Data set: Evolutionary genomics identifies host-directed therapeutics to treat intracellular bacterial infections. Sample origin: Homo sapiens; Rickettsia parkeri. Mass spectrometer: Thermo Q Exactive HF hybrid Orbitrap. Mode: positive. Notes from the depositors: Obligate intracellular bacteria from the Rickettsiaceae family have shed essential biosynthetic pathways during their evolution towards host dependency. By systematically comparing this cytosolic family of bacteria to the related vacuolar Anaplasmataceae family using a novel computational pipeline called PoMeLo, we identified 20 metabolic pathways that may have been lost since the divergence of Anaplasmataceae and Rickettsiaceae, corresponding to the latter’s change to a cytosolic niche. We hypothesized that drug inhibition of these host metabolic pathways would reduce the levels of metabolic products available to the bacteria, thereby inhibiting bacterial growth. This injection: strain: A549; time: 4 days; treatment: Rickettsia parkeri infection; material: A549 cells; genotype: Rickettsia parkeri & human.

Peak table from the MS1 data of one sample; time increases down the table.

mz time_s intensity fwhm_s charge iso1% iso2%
489.3137 83 5.2e5 2 - - -
445.2875 83 4.7e5 2 - - -
108.0807 83 4.4e5 3 - - -
314.3046 83 4.3e5 2 - - -
186.2215 83 3.9e5 4 - - -
511.3270 83 3.7e5 3 - - -
369.3837 83 3.1e5 1 - - -
89.0709 83 2.5e6 2 - - -
99.0137 83 2.1e6 3 - - -
285.8932 83 1.4e6 8 - - -
184.5398 83 9.2e5 3 - - -
214.1015 83 5.3e5 5 - - -
216.0947 83 5.0e5 6 - - -
112.9667 83 4.0e5 2 - - -
109.5239 83 4.0e5 7 - - -
467.8029 83 3.0e5 2 - - -
153.9931 83 2.4e5 1 - - -
318.7920 84 7.6e5 6 - - -
357.8229 84 5.9e5 5 - - -
111.5219 84 4.7e5 1 - - -
326.9198 84 2.7e6 6 - - -
359.8184 84 2.6e6 6 - - -
109.5216 84 2.1e6 3 - - -
130.0863 84 1.6e6 2 - - -
405.8239 84 1.4e6 6 1 25 101
290.2687 84 1.1e6 3 - - -
183.9847 84 8.3e5 4 - - -
400.8449 84 7.9e5 5 - - -
116.1433 84 6.5e5 6 - - -
398.3260 84 5.9e5 3 - - -
107.0702 84 5.6e5 7 - - -
400.3418 84 5.5e5 2 - - -
206.1385 84 4.9e5 4 - - -
137.9984 84 4.4e5 5 - - -
171.9928 84 4.2e5 10 - - -
187.1439 84 4.0e5 2 - - -
428.2483 84 3.6e5 1 - - -
403.8288 84 3.5e5 4 - - -
219.1741 84 3.4e5 7 - - -
183.0306 84 3.3e5 12 - - -
272.2579 84 3.0e5 2 - - -
83.0603 84 2.3e6 7 - - -
505.7491 84 1.2e6 5 - - -
138.0913 84 1.2e6 3 - - -
246.8622 84 9.9e5 6 - - -
364.7975 84 8.2e5 5 - - -
433.8188 84 7.1e5 9 - - -
372.3106 84 6.8e5 3 - - -
409.8202 84 6.8e5 5 - - -
302.9208 84 4.7e5 5 - - -
155.9935 84 3.5e5 5 - - -
582.6574 84 3.0e5 4 - - -
80.0495 85 1.9e6 4 - - -
327.9179 85 1.8e6 6 - - -
264.0063 85 1.8e6 2 - - -
286.8915 85 1.0e6 8 - - -
96.0443 85 1.0e6 2 - - -
266.0068 85 8.0e5 2 - - -
389.2027 85 7.9e5 3 - - -
366.7977 85 7.4e5 6 - - -
291.8844 85 7.2e5 9 - - -
464.7226 85 7.2e5 4 - - -
78.0340 85 6.7e5 2 - - -
164.0818 85 6.6e5 2 - - -
192.1381 85 5.6e5 16 - - -
503.7529 85 4.5e5 4 - - -
268.0025 85 4.0e5 2 - - -
309.8948 85 3.9e5 4 - - -
204.0978 85 3.6e5 4 - - -
228.1959 85 3.2e5 4 - - -
409.9365 85 2.9e5 2 - - -
316.8911 85 2.6e5 4 - - -
85.0841 85 2.4e5 6 - - -
219.9723 85 1.9e6 3 - - -
119.0605 85 1.4e6 2 - - -
122.6724 85 1.3e6 3 - - -
123.4397 85 1.2e6 3 - - -
133.0971 85 7.8e5 2 - - -
507.7490 85 7.2e5 4 - - -
336.8025 85 5.8e5 6 - - -
80.0206 85 4.9e5 3 - - -
141.0658 85 3.8e5 5 - - -
158.9721 85 3.7e5 6 - - -
299.9124 85 3.6e5 7 - - -
114.9652 85 3.1e5 4 - - -
358.8221 85 3.0e5 3 - - -
354.9316 86 7.2e5 5 - - -
303.9038 86 5.9e5 6 - - -
300.9202 86 4.3e5 7 - - -
304.9021 86 3.9e5 5 - - -
361.8187 86 3.4e5 6 - - -
224.2006 86 3.1e5 5 - - -
435.8195 86 2.6e5 4 - - -
332.9105 86 1.5e6 8 - - -
60.0445 86 1.2e6 4 - - -
118.0861 86 1.1e6 3 - - -
157.1699 86 9.8e5 4 - - -
88.1121 86 9.1e5 11 - - -
198.1768 86 3.0e5 7 - - -
139.9987 87 5.1e5 13 - - -
